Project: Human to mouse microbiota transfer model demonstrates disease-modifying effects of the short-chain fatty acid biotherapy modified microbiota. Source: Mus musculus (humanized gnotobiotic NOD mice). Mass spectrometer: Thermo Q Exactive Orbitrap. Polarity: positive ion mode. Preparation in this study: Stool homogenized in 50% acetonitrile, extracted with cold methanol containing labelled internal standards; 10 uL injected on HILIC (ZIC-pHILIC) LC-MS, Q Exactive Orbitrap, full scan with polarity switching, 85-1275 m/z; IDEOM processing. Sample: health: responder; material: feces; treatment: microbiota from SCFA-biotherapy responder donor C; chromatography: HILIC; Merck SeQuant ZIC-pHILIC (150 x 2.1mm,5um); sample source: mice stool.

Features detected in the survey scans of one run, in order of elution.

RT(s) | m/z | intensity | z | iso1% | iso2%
346 | 396.1286 | 1.2e6 | - | - | -
346 | 215.1394 | 1.2e6 | - | - | -
346 | 139.0950 | 1.1e6 | - | - | -
347 | 256.1181 | 3.6e6 | - | - | -
347 | 322.1280 | 2.7e6 | - | - | -
347 | 267.1340 | 2.6e6 | - | - | -
347 | 217.0641 | 1.7e6 | - | - | -
347 | 165.0549 | 1.3e6 | - | - | -
347 | 230.1390 | 1.1e6 | - | - | -
347 | 168.1234 | 1.1e6 | - | - | -
348 | 271.0612 | 3.5e6 | 1 | 21 | -
348 | 240.0872 | 2.8e6 | - | - | -
348 | 203.1395 | 1.7e6 | - | - | -
348 | 304.1181 | 1.3e6 | - | - | -
348 | 381.1660 | 1.3e6 | - | - | -
348 | 300.1573 | 1.2e6 | - | - | -
349 | 248.0922 | 4.0e6 | - | - | -
349 | 196.0973 | 3.6e6 | - | - | -
349 | 244.1183 | 2.9e6 | - | - | -
349 | 242.1025 | 2.6e6 | - | - | -
349 | 308.1120 | 1.9e6 | - | - | -
349 | 234.0768 | 1.9e6 | - | - | -
349 | 254.1141 | 1.9e6 | - | - | -
349 | 322.1428 | 1.7e6 | - | - | -
349 | 315.1555 | 1.5e6 | - | - | -
349 | 111.0443 | 1.3e6 | - | - | -
349 | 181.0500 | 1.1e6 | - | - | -
350 | 352.1379 | 5.8e6 | - | - | -
350 | 289.1109 | 3.7e6 | - | - | -
350 | 312.1437 | 2.1e6 | - | - | -
350 | 226.1189 | 1.7e6 | - | - | -
350 | 293.1136 | 1.6e6 | - | - | -
350 | 262.1293 | 1.5e6 | - | - | -
350 | 281.1137 | 1.5e6 | - | - | -
350 | 203.0919 | 1.3e6 | - | - | -
350 | 255.1543 | 1.3e6 | - | - | -
350 | 156.0658 | 1.2e6 | - | - | -
351 | 296.1125 | 3.3e6 | - | - | -
351 | 342.1536 | 2.7e6 | - | - | -
351 | 238.1078 | 2.3e6 | - | - | -
351 | 198.1129 | 2.0e6 | - | - | -
351 | 326.1228 | 2.0e6 | - | - | -
351 | 214.1189 | 1.5e6 | - | - | -
351 | 242.1389 | 1.5e6 | - | - | -
351 | 248.1496 | 1.3e6 | - | - | -
351 | 303.1557 | 1.2e6 | - | - | -
351 | 146.0603 | 1.1e6 | - | - | -
352 | 295.1285 | 2.4e6 | - | - | -
352 | 269.1134 | 2.2e6 | - | - | -
352 | 265.1184 | 2.2e6 | - | - | -
352 | 288.1430 | 1.8e6 | - | - | -
352 | 218.0928 | 1.7e6 | - | - | -
352 | 170.0815 | 1.6e6 | - | - | -
352 | 250.1916 | 1.2e6 | - | - | -
352 | 221.0923 | 1.1e6 | - | - | -
352 | 235.1081 | 4.3e6 | - | - | -
352 | 186.0765 | 3.3e6 | - | - | -
352 | 262.1652 | 2.7e6 | - | - | -
352 | 273.0741 | 2.7e6 | - | - | -
352 | 232.1185 | 2.3e6 | - | - | -
352 | 228.0870 | 2.2e6 | - | - | -
352 | 201.0763 | 2.1e6 | - | - | -
352 | 316.1390 | 2.0e6 | - | - | -
352 | 296.1488 | 1.8e6 | - | - | -
352 | 325.0917 | 1.7e6 | - | - | -
352 | 328.1384 | 1.5e6 | - | - | -
352 | 375.1761 | 1.4e6 | - | - | -
352 | 268.1298 | 1.3e6 | - | - | -
352 | 454.2376 | 1.2e6 | - | - | -
352 | 183.0656 | 1.1e6 | - | - | -
353 | 287.1608 | 1.4e6 | - | - | -
353 | 302.1234 | 1.4e6 | - | - | -
353 | 276.0872 | 1.1e6 | - | - | -
354 | 258.1339 | 4.0e6 | - | - | -
354 | 122.0683 | 1.8e6 | - | - | -
354 | 326.1592 | 1.7e6 | - | - | -
354 | 338.1593 | 1.2e6 | - | - | -
355 | 294.0970 | 3.1e6 | - | - | -
355 | 189.0695 | 2.0e6 | - | - | -
355 | 183.1133 | 1.7e6 | - | - | -
356 | 236.0924 | 2.6e6 | - | - | -
356 | 255.1340 | 2.6e6 | - | - | -
356 | 365.1445 | 2.3e6 | - | - | -
356 | 130.0864 | 2.0e6 | - | - | -
356 | 262.1073 | 1.8e6 | - | - | -
356 | 353.1429 | 1.5e6 | - | - | -
356 | 194.0819 | 1.5e6 | - | - | -
356 | 264.1233 | 1.4e6 | - | - | -
356 | 397.1127 | 1.4e6 | - | - | -
356 | 233.1501 | 1.3e6 | - | - | -
356 | 213.0983 | 1.2e6 | - | - | -
357 | 408.1646 | 4.4e6 | - | - | -
357 | 281.0919 | 3.1e6 | - | - | -
357 | 282.1327 | 2.6e6 | - | - | -
357 | 216.1235 | 2.4e6 | - | - | -
357 | 300.1434 | 1.7e6 | - | - | -
357 | 253.1184 | 1.7e6 | - | - | -
357 | 251.1028 | 1.5e6 | - | - | -
357 | 168.1135 | 1.2e6 | - | - | -
357 | 406.2071 | 1.1e6 | - | - | -
358 | 312.1076 | 5.2e6 | - | - | -
358 | 134.0814 | 3.1e6 | - | - | -
358 | 225.0762 | 1.8e6 | - | - | -
358 | 224.1034 | 1.8e6 | - | - | -
358 | 174.0765 | 1.6e6 | - | - | -
358 | 236.1128 | 1.3e6 | - | - | -
359 | 314.1230 | 2.1e6 | - | - | -
359 | 141.1137 | 1.6e6 | - | - | -
359 | 226.0824 | 1.3e6 | - | - | -
359 | 235.0603 | 1.3e6 | - | - | -
359 | 168.0659 | 1.1e6 | - | - | -
359 | 299.1594 | 1.1e6 | - | - | -
360 | 198.0766 | 2.0e6 | - | - | -
360 | 255.0657 | 1.9e6 | - | - | -
360 | 256.1298 | 1.7e6 | - | - | -
361 | 101.0791 | 3.9e6 | - | - | -
361 | 243.0869 | 3.4e6 | - | - | -
361 | 383.1534 | 1.9e6 | - | - | -
362 | 284.1117 | 2.4e6 | - | - | -
363 | 204.1235 | 1.5e6 | - | - | -
363 | 276.1085 | 1.4e6 | - | - | -
363 | 323.1237 | 1.3e6 | - | - | -
364 | 309.1433 | 2.7e6 | - | - | -
364 | 273.1449 | 1.6e6 | - | - | -
365 | 151.0967 | 2.3e6 | - | - | -
365 | 351.1681 | 2.1e6 | - | - | -
365 | 238.1288 | 1.2e6 | - | - | -
366 | 563.1376 | 1.8e6 | - | - | -
368 | 283.1418 | 3.1e6 | - | - | -
369 | 281.1498 | 3.4e6 | - | - | -
383 | 384.1781 | 1.4e6 | - | - | -
388 | 285.1571 | 3.2e6 | - | - | -
393 | 309.0375 | 1.6e6 | - | - | -
394 | 184.0609 | 2.5e6 | - | - | -
397 | 158.0815 | 3.0e6 | - | - | -
397 | 192.1387 | 1.2e6 | - | - | -
404 | 195.1233 | 1.9e6 | - | - | -
407 | 188.1287 | 1.1e6 | - | - | -
411 | 130.1592 | 1.1e6 | - | - | -
417 | 295.0801 | 1.5e6 | - | - | -
418 | 274.1005 | 1.1e6 | - | - | -
439 | 276.1959 | 2.0e6 | - | - | -
446 | 181.0499 | 1.1e6 | - | - | -
447 | 144.9824 | 4.5e6 | - | - | -
447 | 520.3661 | 2.6e6 | 1 | 39 | -
447 | 146.9806 | 2.1e6 | - | - | -
449 | 271.0609 | 1.9e6 | - | - | -
449 | 452.3217 | 1.7e6 | - | - | -
449 | 518.3490 | 4.3e6 | 1 | 31 | -
450 | 534.3432 | 2.9e6 | 1 | 33 | -
450 | 586.3415 | 1.8e6 | 1 | 40 | -
450 | 501.3218 | 1.4e6 | - | - | -
451 | 630.2984 | 3.7e6 | 1 | 33 | -
451 | 362.2539 | 3.3e6 | 1 | 22 | -
451 | 338.1735 | 1.3e6 | - | - | -
452 | 423.2746 | 1.2e6 | - | - | -
453 | 524.3715 | 4.2e6 | 1 | 31 | -
453 | 522.3542 | 3.0e6 | 1 | 37 | -
453 | 568.3406 | 2.4e6 | - | - | -
453 | 416.1703 | 1.8e6 | - | - | -
453 | 480.3453 | 1.4e6 | - | - | -
453 | 532.2938 | 1.2e6 | - | - | -
454 | 520.3371 | 3.6e6 | - | - | -
454 | 701.4933 | 2.8e6 | 1 | 39 | -
454 | 453.8461 | 1.5e6 | - | - | -
454 | 113.3348 | 1.4e6 | - | - | -
454 | 376.1408 | 1.1e6 | - | - | -
455 | 250.1914 | 2.0e6 | - | - | -
455 | 549.3236 | 1.6e6 | - | - | -
455 | 255.0655 | 1.5e6 | - | - | -
455 | 338.1222 | 1.4e6 | - | - | -
456 | 409.1633 | 2.0e6 | - | - | -
457 | 352.1384 | 5.7e6 | - | - | -
457 | 374.2457 | 5.6e6 | - | - | -
457 | 281.0922 | 5.5e6 | - | - | -
457 | 254.1503 | 5.1e6 | - | - | -
457 | 235.1080 | 4.7e6 | - | - | -
457 | 480.3098 | 4.6e6 | - | - | -
457 | 282.1328 | 4.4e6 | - | - | -
457 | 294.1326 | 3.6e6 | - | - | -
457 | 478.2936 | 3.2e6 | - | - | -
457 | 308.1121 | 2.5e6 | - | - | -
457 | 302.3057 | 2.2e6 | - | - | -
457 | 350.1239 | 2.2e6 | - | - | -
457 | 343.1292 | 2.2e6 | - | - | -
457 | 402.1534 | 1.9e6 | - | - | -
457 | 277.1181 | 1.8e6 | - | - | -
457 | 270.1460 | 1.8e6 | - | - | -
457 | 408.1657 | 1.8e6 | - | - | -
457 | 452.2770 | 1.7e6 | - | - | -
457 | 308.1490 | 1.6e6 | - | - | -
457 | 320.1130 | 1.5e6 | - | - | -
457 | 424.2813 | 1.5e6 | - | - | -
457 | 366.1537 | 1.4e6 | - | - | -
457 | 227.1394 | 1.3e6 | - | - | -
457 | 300.2899 | 1.3e6 | - | - | -
457 | 380.2182 | 1.1e6 | - | - | -
457 | 368.1702 | 1.1e6 | - | - | -
458 | 294.0974 | 5.7e6 | - | - | -
458 | 323.1234 | 5.5e6 | 1 | 18 | -
